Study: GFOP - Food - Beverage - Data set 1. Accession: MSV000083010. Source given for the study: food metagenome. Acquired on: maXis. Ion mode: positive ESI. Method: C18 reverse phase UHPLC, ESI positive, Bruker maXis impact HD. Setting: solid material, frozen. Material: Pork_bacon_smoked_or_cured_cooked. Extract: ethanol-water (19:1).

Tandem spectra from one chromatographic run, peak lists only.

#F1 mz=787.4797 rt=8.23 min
strong (>30%): 184.0726
medium (5-30%): 309.2775 605.5497 606.5522 787.4711
weak (<5%): 185.0735

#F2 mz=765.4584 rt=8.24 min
strong (>30%): 184.0730 309.2781 765.4606
medium (5-30%): 185.0776 310.2751 505.3903 627.5338 762.9537
weak (<5%): 133.0847 763.4407

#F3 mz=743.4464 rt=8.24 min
strong (>30%): 184.0723
medium (5-30%): 185.0745 309.2791 603.5342 743.4437
weak (<5%): 310.2794 605.5518

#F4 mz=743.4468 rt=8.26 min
strong (>30%): 184.0720
medium (5-30%): 309.2758 603.5369 743.4493
weak (<5%): 185.0767 310.2775 604.5417

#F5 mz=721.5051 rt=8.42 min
strong (>30%): 184.0729 721.5067
medium (5-30%): 185.0770 577.5231

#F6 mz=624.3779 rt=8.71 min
strong (>30%): 622.0292
medium (5-30%): 540.0063
weak (<5%): 477.9909 558.0158

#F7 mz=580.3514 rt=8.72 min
strong (>30%): 580.3512
medium (5-30%): 309.2774 310.2773
weak (<5%): 393.2132

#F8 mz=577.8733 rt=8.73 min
strong (>30%): 309.2774 310.2817

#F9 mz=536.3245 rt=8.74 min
strong (>30%): 309.2777 536.3251
weak (<5%): 310.2767 533.3019

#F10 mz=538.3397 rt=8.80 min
strong (>30%): 538.3406
medium (5-30%): 309.2763 310.2863

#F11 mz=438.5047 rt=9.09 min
strong (>30%): 438.5051
medium (5-30%): 437.3250
weak (<5%): 438.3325 438.4431

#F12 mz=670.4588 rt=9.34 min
strong (>30%): 670.4595
medium (5-30%): 193.1601
weak (<5%): 184.0739 389.2434 447.2967 505.3342 544.4749 563.3793 622.0408 668.5971

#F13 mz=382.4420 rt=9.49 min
strong (>30%): 184.0736 382.4409
medium (5-30%): 264.2682 265.2725
weak (<5%): 124.9986 185.0796

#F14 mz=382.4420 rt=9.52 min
strong (>30%): 382.4417
medium (5-30%): 184.0731 236.2360 264.2684
weak (<5%): 124.9995 265.2693

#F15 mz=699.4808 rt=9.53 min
strong (>30%): 184.0725 699.4778
weak (<5%): 117.0925 175.1335 337.2780 339.2852 389.2509 447.2869 619.4076 621.4214

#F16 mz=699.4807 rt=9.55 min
strong (>30%): 184.0727 699.4788
weak (<5%): 157.1015 186.1256 264.2717 339.2891 389.2485 447.2945 505.3373

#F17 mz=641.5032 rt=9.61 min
strong (>30%): 260.2368 498.4662 516.4797 517.4825
medium (5-30%): 95.0853 109.1013 243.2109 261.2375 334.3122 499.4699

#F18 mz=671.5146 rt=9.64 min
strong (>30%): 528.4789 546.4907 547.4932
medium (5-30%): 81.0710 179.1823 257.2253 274.2539 350.3079 529.4861 548.4899

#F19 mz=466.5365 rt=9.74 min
strong (>30%): 466.5381

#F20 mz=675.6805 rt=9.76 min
strong (>30%): 184.0726 321.3152 338.3427 339.3470
medium (5-30%): 97.1014 135.1158 303.3054 322.3215
weak (<5%): 111.1163 198.1868

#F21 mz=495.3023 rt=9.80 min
strong (>30%): 495.3014
weak (<5%): 242.2849

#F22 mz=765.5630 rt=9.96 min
strong (>30%): 184.0728
medium (5-30%): 146.9816 185.0786 629.5499 705.4878 706.4847 765.5566
weak (<5%): 627.5425

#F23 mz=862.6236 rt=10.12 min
strong (>30%): 184.0728 264.2701 305.9815 520.5096 521.5133
medium (5-30%): 265.2712 282.2801 283.9999 502.5016 605.5509

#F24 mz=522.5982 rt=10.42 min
strong (>30%): 522.6003
medium (5-30%): 184.0743
weak (<5%): 190.9088 270.3178

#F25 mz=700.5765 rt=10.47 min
strong (>30%): 184.0729 264.2695
medium (5-30%): 252.2683 265.2711 282.2796 337.2703 339.2893 520.5099 682.5683
weak (<5%): 683.5683

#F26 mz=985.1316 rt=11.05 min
strong (>30%): 985.1310
medium (5-30%): 307.2636 309.2818 982.6503
weak (<5%): 983.1285

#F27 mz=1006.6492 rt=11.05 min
strong (>30%): 1006.6451
medium (5-30%): 307.2639 309.2803

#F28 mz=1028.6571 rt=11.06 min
strong (>30%): 309.2789 1028.6567
medium (5-30%): 307.2656 940.5994 1026.6927

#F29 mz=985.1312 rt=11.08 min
strong (>30%): 985.1313
medium (5-30%): 307.2597 309.2805 310.2811 901.5897 902.1052 902.6117
weak (<5%): 133.0864 897.5658

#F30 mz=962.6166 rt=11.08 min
strong (>30%): 962.6178
medium (5-30%): 307.2656 308.2677 309.2791 310.2844 795.6577

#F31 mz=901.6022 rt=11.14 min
strong (>30%): 901.6031
medium (5-30%): 184.0723 309.2764 601.5167 707.4566 732.5561 897.5778 898.0838 899.1002
weak (<5%): 591.3782

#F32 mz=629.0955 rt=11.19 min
strong (>30%): 628.7615 629.0973 629.4282
medium (5-30%): 628.0821 629.5688
weak (<5%): 628.4201

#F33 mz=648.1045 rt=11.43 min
strong (>30%): 648.1049
medium (5-30%): 264.2695 282.2798 389.2492 586.5120
weak (<5%): 252.2729 265.2738 447.2893 505.3329 646.4357

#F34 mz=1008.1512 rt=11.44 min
strong (>30%): 1008.1534
medium (5-30%): 309.2805 310.2854
weak (<5%): 920.0939 920.6064 928.6096 929.1005 941.6227 942.1363 1005.6824

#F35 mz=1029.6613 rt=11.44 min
strong (>30%): 309.2787 1029.6656
medium (5-30%): 310.2849 941.6081 942.1151 942.6136 950.6215 951.1101
weak (<5%): 943.1114 963.6276

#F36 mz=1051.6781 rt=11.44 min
strong (>30%): 309.2798 964.1246 1051.6791
medium (5-30%): 310.2816 963.6285 964.6282 965.1335 972.6353 985.6350 986.6485

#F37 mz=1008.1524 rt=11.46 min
strong (>30%): 1008.1528
medium (5-30%): 309.2785 310.2834 920.0988 920.6046
weak (<5%): 921.1120 928.6068 941.6135 942.1134 1006.1717

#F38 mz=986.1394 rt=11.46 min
strong (>30%): 986.1417
medium (5-30%): 309.2785
weak (<5%): 133.0859 310.2802 898.0817 898.5869 906.5858 907.1031 919.5964 983.6561

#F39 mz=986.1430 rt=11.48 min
strong (>30%): 986.1405
medium (5-30%): 309.2797
weak (<5%): 310.2830 898.0874 898.5865 906.5865 907.0880 919.5947 920.0952 963.6151

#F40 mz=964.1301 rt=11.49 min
strong (>30%): 964.1265
medium (5-30%): 309.2783 960.1428 960.6503 961.1560 961.6579
weak (<5%): 133.0841 310.2841 962.1630 962.6196

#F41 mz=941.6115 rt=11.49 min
strong (>30%): 941.6128
medium (5-30%): 309.2774 310.2820
weak (<5%): 133.0836 481.2707 854.5548 876.0761 906.5845 939.1381 939.6330

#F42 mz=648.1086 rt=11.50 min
strong (>30%): 648.1058
medium (5-30%): 264.2693 265.2751

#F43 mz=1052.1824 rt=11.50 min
strong (>30%): 964.1284 964.6273 1052.1799
medium (5-30%): 309.2799 942.1157 963.6285 965.1307 965.6157 985.6400 986.1419

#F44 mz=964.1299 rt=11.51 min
strong (>30%): 964.1288
medium (5-30%): 309.2795 960.1379 960.6549 961.1635
weak (<5%): 310.2816 876.0667 897.5917 961.6650 962.1522

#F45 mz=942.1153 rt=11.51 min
strong (>30%): 942.1149
medium (5-30%): 309.2790 310.2817
weak (<5%): 109.1012 265.2501 437.2384 898.0776 907.0977 939.1317 939.6406

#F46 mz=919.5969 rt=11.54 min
strong (>30%): 919.5988
medium (5-30%): 309.2797 310.2831
weak (<5%): 133.0853 265.2533 525.3773 569.3947 832.0383 854.0544 897.5775

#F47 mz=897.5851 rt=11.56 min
strong (>30%): 897.5869
medium (5-30%): 309.2789 310.2804
weak (<5%): 133.0867 311.2882 437.2333 569.4058 895.0869

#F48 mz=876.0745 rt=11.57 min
strong (>30%): 876.0760
medium (5-30%): 309.2774 310.2836
weak (<5%): 265.2567 840.5468 872.5783 873.0884 873.5590 873.6030 874.0966

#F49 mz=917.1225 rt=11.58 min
strong (>30%): 309.2783 310.2823
medium (5-30%): 265.2471 481.2555 831.5424 832.0461 832.5500 853.5588 854.0670 854.5622

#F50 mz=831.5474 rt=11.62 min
strong (>30%): 831.5466
medium (5-30%): 309.2799
weak (<5%): 184.0734 310.2790

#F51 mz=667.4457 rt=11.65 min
strong (>30%): 667.4518
weak (<5%): 438.2881 651.4287 652.1166 665.4104

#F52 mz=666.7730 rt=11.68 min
strong (>30%): 666.7742
medium (5-30%): 365.2163 409.2678

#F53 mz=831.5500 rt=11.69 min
strong (>30%): 831.5488
medium (5-30%): 184.0719 309.2784 310.2799
weak (<5%): 812.1786

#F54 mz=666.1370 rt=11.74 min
strong (>30%): 563.3773 663.4431

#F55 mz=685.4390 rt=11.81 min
strong (>30%): 685.4388

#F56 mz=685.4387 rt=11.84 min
strong (>30%): 685.4386

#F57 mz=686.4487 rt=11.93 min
strong (>30%): 686.4508
medium (5-30%): 481.3098
weak (<5%): 351.2173 380.7486 417.2505 423.2709 475.2931 533.3390 671.1144 671.4483

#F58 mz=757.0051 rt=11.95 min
strong (>30%): 757.0041
medium (5-30%): 184.0736 309.2787
weak (<5%): 146.9799 310.2888 549.4944 571.4844 754.5443 755.4592

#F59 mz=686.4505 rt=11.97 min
strong (>30%): 686.4513
medium (5-30%): 615.4969 616.5018

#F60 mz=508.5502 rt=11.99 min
strong (>30%): 508.5479
medium (5-30%): 256.2654
weak (<5%): 135.0020 257.2678 284.2993

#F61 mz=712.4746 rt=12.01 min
strong (>30%): 712.4748
medium (5-30%): 309.2787
weak (<5%): 310.2805 552.3389 641.5173 642.5202

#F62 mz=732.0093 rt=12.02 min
strong (>30%): 184.0741 309.2761
medium (5-30%): 310.2775

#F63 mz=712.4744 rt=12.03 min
strong (>30%): 712.4762
medium (5-30%): 309.2796 641.5173 642.5227
weak (<5%): 265.2533 310.2820 589.4756 643.5162 677.9482 686.7944

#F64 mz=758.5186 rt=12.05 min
strong (>30%): 756.5027 757.0019 758.5172
medium (5-30%): 184.0668 309.2749 589.4792 590.4870 690.4561 755.4659 756.6238

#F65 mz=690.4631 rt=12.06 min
strong (>30%): 690.4601
medium (5-30%): 309.2781 686.8021 687.1363 687.4679 687.8036
weak (<5%): 310.2814 688.1389

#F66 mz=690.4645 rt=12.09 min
strong (>30%): 690.4610
medium (5-30%): 309.2787 686.8060 687.1378 687.4764 687.8065
weak (<5%): 149.1314 310.2846 688.1413

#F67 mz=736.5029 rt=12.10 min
strong (>30%): 736.5039
medium (5-30%): 309.2776 615.4872 734.4904 734.9874
weak (<5%): 184.0705 310.2880

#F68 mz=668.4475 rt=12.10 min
strong (>30%): 668.4490
medium (5-30%): 309.2802
weak (<5%): 310.2841

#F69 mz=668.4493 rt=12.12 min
strong (>30%): 668.4494
medium (5-30%): 309.2818
weak (<5%): 666.7733

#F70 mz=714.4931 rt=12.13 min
strong (>30%): 714.4916
medium (5-30%): 309.2811 712.4742 712.9803
weak (<5%): 265.2482 310.2833 588.5300 711.4299 711.5643 712.5736

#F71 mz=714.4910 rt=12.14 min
strong (>30%): 714.4916
medium (5-30%): 309.2785 310.2799 588.5275 643.5229 711.5784 712.4773 712.9774
weak (<5%): 711.4277

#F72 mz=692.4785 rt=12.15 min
strong (>30%): 692.4774
medium (5-30%): 309.2780 690.4606 690.9599
weak (<5%): 87.0443 310.2790

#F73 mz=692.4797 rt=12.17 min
strong (>30%): 692.4783
medium (5-30%): 309.2805
weak (<5%): 310.2802 690.4645 690.9626

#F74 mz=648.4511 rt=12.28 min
strong (>30%): 648.4510
medium (5-30%): 309.2776
weak (<5%): 264.2692 265.2686

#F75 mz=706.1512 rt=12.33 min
strong (>30%): 706.1492
medium (5-30%): 184.0741

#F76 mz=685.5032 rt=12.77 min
strong (>30%): 617.5150 618.5214
medium (5-30%): 90.9773 619.5256

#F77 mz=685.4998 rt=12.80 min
strong (>30%): 617.5121 618.5184
medium (5-30%): 619.5188
weak (<5%): 90.9749 683.4468

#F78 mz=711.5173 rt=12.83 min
strong (>30%): 643.5295 644.5313
medium (5-30%): 645.5291

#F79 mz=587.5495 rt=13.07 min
strong (>30%): 587.5487
weak (<5%): 587.4141

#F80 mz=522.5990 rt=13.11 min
strong (>30%): 522.5986
medium (5-30%): 184.0733
weak (<5%): 120.9671 361.2630
